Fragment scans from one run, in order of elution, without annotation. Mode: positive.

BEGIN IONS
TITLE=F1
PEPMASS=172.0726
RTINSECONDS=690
128.0482 14
130.0589 37
144.0926 9
172.0736 100
END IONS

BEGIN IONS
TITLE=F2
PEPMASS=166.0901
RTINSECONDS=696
120.0803 100
121.0820 16
124.0864 38
125.0900 9
127.0842 8
131.0509 7
166.0927 48
END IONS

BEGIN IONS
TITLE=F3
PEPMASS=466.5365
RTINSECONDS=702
127.0756 3
156.1425 3
176.1506 2
177.0881 3
189.0826 2
216.0078 3
223.0953 2
229.1549 2
229.1893 6
241.2760 2
273.0331 3
276.0830 3
286.0919 2
418.3877 2
464.1393 2
464.2989 2
464.3752 4
466.5367 100
END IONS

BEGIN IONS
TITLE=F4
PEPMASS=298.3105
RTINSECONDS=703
83.0866 9
151.0598 13
196.1005 9
197.0764 9
296.2859 8
298.3065 100
END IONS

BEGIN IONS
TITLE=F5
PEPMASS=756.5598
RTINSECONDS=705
163.0615 3
184.0733 68
185.0777 6
478.0565 3
502.3348 4
612.5374 4
754.5250 8
755.0345 5
756.5607 100
END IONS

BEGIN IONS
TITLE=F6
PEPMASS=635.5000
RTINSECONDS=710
135.1146 7
164.9273 7
189.1651 8
233.0797 7
328.2461 14
330.2493 19
332.0903 7
379.3030 11
392.1315 8
433.9756 8
523.4534 8
572.5827 6
593.4052 6
601.4213 17
615.3498 6
633.1502 13
633.4780 7
635.4952 100
END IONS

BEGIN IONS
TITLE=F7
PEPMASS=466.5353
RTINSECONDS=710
98.9898 4
133.1038 4
136.0749 4
189.8764 3
248.1855 3
275.1696 3
280.3073 3
292.1098 5
295.2242 3
341.3108 3
353.3205 3
399.2325 3
401.2615 3
401.3049 7
417.3909 5
463.3020 4
463.3824 8
466.5357 100
END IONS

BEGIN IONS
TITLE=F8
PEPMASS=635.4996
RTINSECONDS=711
149.1335 4
295.1588 5
302.2563 6
313.2305 5
328.2403 6
330.2574 6
331.2545 8
409.7708 5
456.4031 5
506.6673 5
601.4307 5
615.5168 8
620.2251 5
632.4434 6
633.1513 17
633.2579 8
633.4987 5
635.5002 100
END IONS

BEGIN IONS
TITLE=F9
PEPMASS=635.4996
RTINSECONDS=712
93.0703 9
150.1309 6
180.1100 6
222.8778 6
315.2281 5
328.2368 6
330.2556 7
361.2961 6
601.4230 7
602.4277 7
617.4520 6
631.5292 10
633.1527 24
633.3727 6
633.4384 6
633.4793 8
633.5358 5
635.5001 100
END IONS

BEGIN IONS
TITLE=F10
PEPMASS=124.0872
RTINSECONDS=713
110.8860 3
124.0872 100
END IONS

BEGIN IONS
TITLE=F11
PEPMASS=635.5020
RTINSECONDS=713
99.1162 6
146.0540 5
211.1355 6
273.0934 5
328.2319 7
330.2534 10
444.7911 5
471.1756 5
595.8111 4
603.4254 5
630.5612 6
631.9680 5
632.5086 5
633.1380 7
633.4429 6
633.5046 11
633.5472 6
635.4974 100
END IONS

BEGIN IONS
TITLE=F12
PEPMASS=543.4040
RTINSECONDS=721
95.0809 4
214.2189 3
239.1665 4
257.2450 4
264.2733 4
284.2448 3
300.2856 4
321.2127 3
335.0970 5
342.2473 3
349.2781 5
371.3347 5
540.1851 3
540.3868 6
540.4165 4
541.4006 8
541.4368 5
543.4047 100
END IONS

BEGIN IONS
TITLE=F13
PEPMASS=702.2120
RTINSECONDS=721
223.0611 50
225.0433 40
285.0121 25
297.0826 22
299.0602 64
300.0618 19
301.0616 18
342.0161 15
355.0712 88
356.0691 33
359.0305 34
360.0334 16
371.0988 100
372.1034 43
429.0877 36
445.1229 62
446.1228 25
702.2145 13
END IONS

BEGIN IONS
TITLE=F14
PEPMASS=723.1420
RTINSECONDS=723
108.0888 7
133.1071 13
134.0544 7
184.0737 23
237.1832 9
337.2674 7
443.5350 9
540.5244 10
577.2299 8
578.5170 19
579.5355 10
580.5239 13
662.8577 7
719.5287 10
719.5662 8
720.5439 14
721.5861 15
723.1423 100
END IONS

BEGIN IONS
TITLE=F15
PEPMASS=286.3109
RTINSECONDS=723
97.0974 32
141.1414 94
169.0804 56
257.2427 76
268.2930 100
END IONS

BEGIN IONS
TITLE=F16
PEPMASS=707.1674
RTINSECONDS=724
184.0728 5
223.0634 4
224.0642 2
225.0407 3
225.0667 2
285.0102 2
299.0637 2
301.0627 2
355.0687 5
356.0732 2
357.0654 2
371.0974 5
373.1027 4
445.1295 2
446.1157 2
447.1183 4
705.5164 2
707.1667 100
END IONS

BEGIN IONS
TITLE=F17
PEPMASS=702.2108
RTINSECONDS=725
167.0518 22
184.0759 80
223.0642 67
281.0508 29
285.0099 70
297.0795 34
299.0619 66
355.0687 100
356.0693 37
357.0687 22
359.0286 37
371.0994 70
373.1011 41
429.0977 40
430.0881 26
445.1230 37
446.1260 24
702.2137 29
END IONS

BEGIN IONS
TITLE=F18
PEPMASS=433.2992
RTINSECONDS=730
164.9891 14
179.0018 29
194.9996 35
197.0102 31
197.9729 9
198.9921 16
211.9966 10
213.0104 28
214.0051 13
214.9827 11
229.0012 41
230.0057 11
232.9977 9
247.0107 24
267.0895 12
283.0836 10
283.1058 12
433.2969 100
END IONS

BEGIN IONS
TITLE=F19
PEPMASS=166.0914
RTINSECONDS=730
107.0495 11
119.0487 18
120.0815 100
125.0716 10
126.0631 14
126.0971 10
126.1193 14
137.0746 18
139.1331 6
149.0185 9
151.0098 19
END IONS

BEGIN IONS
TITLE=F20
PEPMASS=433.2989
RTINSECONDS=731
179.0011 8
180.9856 12
182.9960 6
184.9925 5
194.9961 14
196.9753 8
197.0119 22
198.0147 7
199.0023 8
210.9929 5
213.0075 27
214.0042 6
214.9868 13
229.0010 26
247.0124 9
281.1077 5
351.1861 4
433.2984 100
END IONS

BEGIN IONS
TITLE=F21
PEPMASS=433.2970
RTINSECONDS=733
164.9854 9
178.9987 12
194.9968 23
196.9732 11
197.0119 30
198.0134 13
198.9912 13
210.9939 5
213.0067 35
214.9857 12
216.9995 6
229.0019 22
231.0166 10
232.9979 12
247.0125 17
267.0882 12
281.1035 12
433.2974 100
END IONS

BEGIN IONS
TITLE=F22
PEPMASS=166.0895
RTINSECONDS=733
83.0590 13
105.1411 18
109.0771 18
120.0803 100
121.0750 15
121.9605 10
124.0876 84
END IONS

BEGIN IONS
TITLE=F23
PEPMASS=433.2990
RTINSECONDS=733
164.9849 8
179.0026 6
180.9790 5
194.9958 19
197.0116 10
198.0126 5
198.9905 15
210.9931 5
213.0066 16
214.0043 7
214.9853 9
229.0028 23
231.0110 6
247.0176 6
267.0912 5
281.1035 5
283.0823 4
433.2986 100
END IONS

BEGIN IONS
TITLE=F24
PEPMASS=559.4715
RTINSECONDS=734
81.0688 7
149.1350 5
157.1042 6
175.1098 6
177.0550 10
177.1723 6
261.0278 6
277.2283 5
287.2442 7
319.2525 5
373.1129 7
375.3257 7
378.3367 5
523.4410 6
556.3965 7
557.4164 19
557.4615 9
559.4721 100
END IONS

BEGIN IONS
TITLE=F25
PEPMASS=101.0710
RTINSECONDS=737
100.0799 21
101.0719 100
END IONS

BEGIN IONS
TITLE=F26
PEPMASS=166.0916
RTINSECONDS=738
83.0617 10
120.0808 100
120.1454 4
121.0782 7
124.0866 12
149.0605 15
150.0705 6
166.0934 60
END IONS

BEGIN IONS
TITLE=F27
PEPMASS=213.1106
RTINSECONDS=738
172.0911 6
213.1126 100
END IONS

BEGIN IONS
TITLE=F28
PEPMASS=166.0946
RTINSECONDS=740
120.0814 37
124.0901 16
125.0668 5
131.0533 10
148.0910 13
151.0053 7
166.0970 100
END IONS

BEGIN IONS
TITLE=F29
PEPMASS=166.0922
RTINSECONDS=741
82.0243 9
107.0478 7
120.0827 64
124.0710 15
124.0881 64
148.0742 9
150.0641 8
166.0958 100
END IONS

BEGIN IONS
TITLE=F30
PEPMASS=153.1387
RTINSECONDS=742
108.0383 11
111.0561 10
126.0644 15
135.0612 7
153.1410 100
END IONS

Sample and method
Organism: Mus musculus
Acquired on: maXis
Preparation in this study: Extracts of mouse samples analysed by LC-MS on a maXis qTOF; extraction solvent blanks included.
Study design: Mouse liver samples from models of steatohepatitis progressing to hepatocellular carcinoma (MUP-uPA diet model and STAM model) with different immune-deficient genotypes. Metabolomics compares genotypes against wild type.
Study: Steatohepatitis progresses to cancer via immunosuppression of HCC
